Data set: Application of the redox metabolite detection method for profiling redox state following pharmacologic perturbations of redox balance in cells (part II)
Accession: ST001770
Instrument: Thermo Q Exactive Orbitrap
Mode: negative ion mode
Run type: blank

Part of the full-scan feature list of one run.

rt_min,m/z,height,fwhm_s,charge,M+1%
10.48,272.924,3.6e4,67,-,-
10.48,136.041,3.6e4,13,-,-
10.51,128.035,4.0e5,15,1,6
10.51,162.960,1.4e5,322,-,-
10.51,256.891,4.8e4,160,-,-
10.51,245.972,3.0e4,12,-,-
10.55,166.054,6.0e5,191,-,-
10.55,173.978,3.3e4,129,-,-
10.62,91.022,4.4e5,11,1,4
10.62,123.902,3.2e4,33,-,-
10.66,143.108,6.7e5,107,-,-
10.66,306.898,3.9e4,34,-,-
10.66,344.914,3.3e4,46,-,-
10.69,309.894,3.2e4,9,-,-
10.73,188.955,1.0e5,396,-,-
10.77,122.968,3.0e5,53,-,-
10.77,148.962,1.0e5,499,-,-
10.77,96.978,5.3e4,20,-,-
10.84,91.022,4.4e5,11,-,-
10.84,346.878,1.0e5,102,-,-
10.88,259.920,3.1e4,24,-,-
10.91,115.076,3.2e5,13,-,-
10.91,89.024,2.0e5,44,-,-
10.95,232.925,3.8e4,7,-,-
10.95,192.920,3.1e4,22,-,-
10.99,96.977,4.9e4,9,-,-
10.99,289.897,3.6e4,15,-,-
10.99,254.926,3.6e4,14,-,-
11.06,91.022,4.5e5,9,-,-
11.10,94.981,1.4e6,64,-,-
11.24,91.022,4.8e5,11,-,-
11.24,142.963,5.0e4,223,-,-
11.28,140.966,2.5e5,118,-,-
11.28,297.886,3.3e4,5,-,-
11.32,73.030,4.3e5,271,-,-
11.32,75.995,4.4e4,206,-,-
11.32,236.125,4.3e4,66,-,-
11.35,91.022,4.6e5,13,-,-
11.35,128.035,3.2e5,18,1,8
11.39,89.024,1.9e5,112,-,-
11.39,227.916,3.7e4,21,-,-
11.46,289.897,3.2e4,7,-,-
11.50,90.971,3.4e5,53,-,-
11.50,115.076,3.0e5,26,-,-
11.50,96.978,4.2e4,31,-,-
11.53,133.014,4.0e4,120,-,-
11.64,256.911,3.3e4,25,2,46
11.75,279.233,1.2e5,4,-,-
11.79,91.022,4.5e5,18,-,-
11.79,128.035,3.0e5,20,-,-
11.90,94.981,1.2e6,24,-,-
11.90,88.988,4.1e4,37,-,-
11.94,96.977,4.9e4,18,-,-
11.97,158.935,6.3e4,18,-,-
12.05,91.022,4.8e5,11,-,-
12.05,115.076,3.2e5,15,-,-
12.08,264.899,5.0e4,23,-,-
12.08,282.897,5.0e4,12,-,-
12.08,330.871,3.5e4,22,-,-
12.12,96.960,2.5e5,22,-,-
12.12,118.942,2.0e5,26,-,-
12.12,158.935,1.2e5,22,-,-
12.12,224.907,8.9e4,30,-,-
12.12,176.933,5.6e4,33,-,-
12.12,136.940,4.7e4,24,-,-
12.12,152.918,4.4e4,24,-,-
12.15,91.022,4.6e5,11,-,-
12.15,242.904,6.7e4,20,-,-
12.15,192.910,4.3e4,33,-,-
12.17,258.882,3.9e4,20,-,-
12.19,128.997,2.2e5,94,-,-
12.26,138.942,3.2e4,18,-,-
12.34,96.978,4.6e4,24,-,-
12.37,115.077,2.8e5,15,-,-
12.41,121.030,1.2e6,22,-,-
12.41,91.022,4.5e5,9,-,-
12.41,132.868,4.6e4,22,-,-
12.45,143.108,6.2e5,18,-,-
12.59,169.087,3.6e4,35,-,-
12.63,90.971,3.3e5,35,-,-
12.63,96.978,4.5e4,24,-,-
12.67,96.970,1.5e5,125,-,-
12.74,121.030,9.0e5,134,-,-
12.81,91.022,4.5e5,11,-,-
12.92,143.108,6.2e5,173,-,-
12.92,122.968,2.8e5,66,-,-
12.92,224.948,3.7e4,45,-,-
12.96,115.076,2.8e5,11,-,-
12.96,268.071,3.1e4,7,-,-
12.98,338.989,3.2e4,61,-,-
12.99,128.035,3.3e5,33,-,-
12.99,198.005,3.4e4,164,-,-
13.10,94.981,1.2e6,24,-,-
13.10,238.870,6.3e4,13,-,-
13.14,91.022,4.8e5,13,-,-
13.14,240.871,1.1e5,12,-,-
13.14,242.873,4.0e4,13,-,-
13.14,236.871,3.5e4,13,-,-
13.14,239.871,3.1e4,12,-,-
13.16,237.871,5.8e4,15,-,-
13.16,234.872,5.2e4,14,-,-
13.40,115.076,2.9e5,9,-,-
13.43,140.966,2.1e5,241,-,-
13.47,400.868,3.2e4,30,-,-
13.51,247.931,3.4e4,33,-,-
13.54,91.022,5.0e5,9,1,3
13.54,100.986,2.9e5,110,-,-
13.65,96.977,4.6e4,151,-,-
13.69,128.997,2.1e5,37,-,-
13.72,166.054,4.8e5,138,-,-
13.72,73.029,4.8e5,48,-,-
13.72,128.035,3.6e5,26,1,6
13.72,90.971,3.3e5,59,-,-
13.76,115.076,3.2e5,22,-,-
13.83,96.970,1.7e5,77,-,-
13.83,154.948,6.7e4,145,-,-
13.91,227.916,3.1e4,29,-,-
14.05,91.022,4.4e5,18,-,-
14.05,115.076,3.0e5,9,-,-
14.09,73.030,4.1e5,50,-,-
14.24,91.022,4.3e5,9,-,-
14.27,174.941,3.2e4,26,-,-
14.29,296.884,3.1e4,12,-,-
14.42,128.997,2.2e5,15,-,-
14.45,118.952,4.6e4,344,-,-
14.45,198.924,3.6e4,274,-,-
14.49,336.869,3.2e4,8,-,-
14.53,115.076,2.9e5,24,-,-
14.56,74.994,2.1e5,131,-,-
14.56,282.906,4.0e4,37,-,-
14.60,94.981,1.0e6,18,-,-
14.67,96.970,2.0e5,232,-,-
14.71,90.971,3.2e5,85,-,-
14.75,136.950,4.5e4,304,-,-
14.78,94.981,9.9e5,28,-,-
14.78,89.024,2.1e5,46,-,-
14.78,116.929,1.4e5,61,-,-
14.82,194.906,1.2e5,59,-,-
14.93,224.166,3.4e4,57,-,-
14.97,128.997,2.3e5,55,-,-
15.00,128.035,3.4e5,7,-,-
15.00,115.076,3.3e5,9,-,-
15.00,162.960,1.1e5,15,-,-
15.00,224.916,8.0e4,320,-,-
15.00,346.845,3.2e4,12,-,-
15.11,128.035,3.3e5,18,-,-
15.11,100.986,2.6e5,20,-,-
15.11,152.927,4.0e4,280,-,-
15.18,91.022,4.5e5,7,-,-
15.18,162.960,1.2e5,166,-,-
15.22,216.935,4.1e4,74,-,-
15.26,73.030,4.7e5,50,-,-
15.29,115.076,2.9e5,18,-,-
15.37,105.936,3.6e4,81,-,-
15.44,91.022,4.4e5,9,-,-
15.44,115.077,2.9e5,18,1,9
15.44,154.948,5.0e4,92,-,-
15.48,121.030,6.4e5,55,-,-
15.48,232.925,3.1e4,7,-,-
15.55,280.874,3.7e4,247,-,-
15.59,94.981,9.4e5,22,-,-
15.59,96.977,3.1e4,24,-,-
15.62,89.024,2.0e5,26,-,-
15.62,192.920,5.6e4,339,-,-
15.66,158.944,7.1e4,396,-,-
15.70,94.993,2.3e5,160,-,-
15.70,247.912,3.5e4,16,-,-
15.73,128.997,2.2e5,24,-,-
15.77,94.981,9.7e5,13,-,-
15.77,128.035,3.6e5,26,1,8
15.77,115.076,3.3e5,9,-,-
15.88,169.087,3.7e4,33,-,-
15.91,200.174,3.7e4,204,-,-
15.91,282.906,3.6e4,32,-,-
15.99,258.892,4.2e4,45,-,-
16.02,247.912,3.6e4,6,-,-
16.06,91.022,4.5e5,11,-,-
16.06,100.986,2.4e5,13,-,-
16.06,80.965,1.8e5,219,-,-
16.10,94.981,9.1e5,70,-,-
16.10,115.076,2.9e5,13,-,-
16.10,75.009,1.4e5,423,-,-
16.17,143.108,6.2e5,94,-,-
16.17,166.054,4.5e5,24,-,-
16.17,90.971,3.1e5,26,-,-
16.17,96.977,3.6e4,24,-,-
16.28,128.997,2.1e5,22,-,-
16.28,176.942,7.9e4,377,-,-
16.28,96.977,3.6e4,18,-,-
16.32,115.077,2.9e5,39,-,-
16.32,94.993,2.5e5,22,-,-
16.39,128.035,3.3e5,26,-,-
16.50,121.030,5.9e5,11,-,-
16.53,91.022,4.6e5,9,-,-
16.61,73.030,4.0e5,48,-,-
16.61,406.903,3.3e4,77,-,-
16.75,128.035,3.2e5,11,-,-
16.79,128.997,2.1e5,99,-,-
16.86,282.906,3.2e4,12,-,-
16.94,281.249,3.1e5,4,1,24
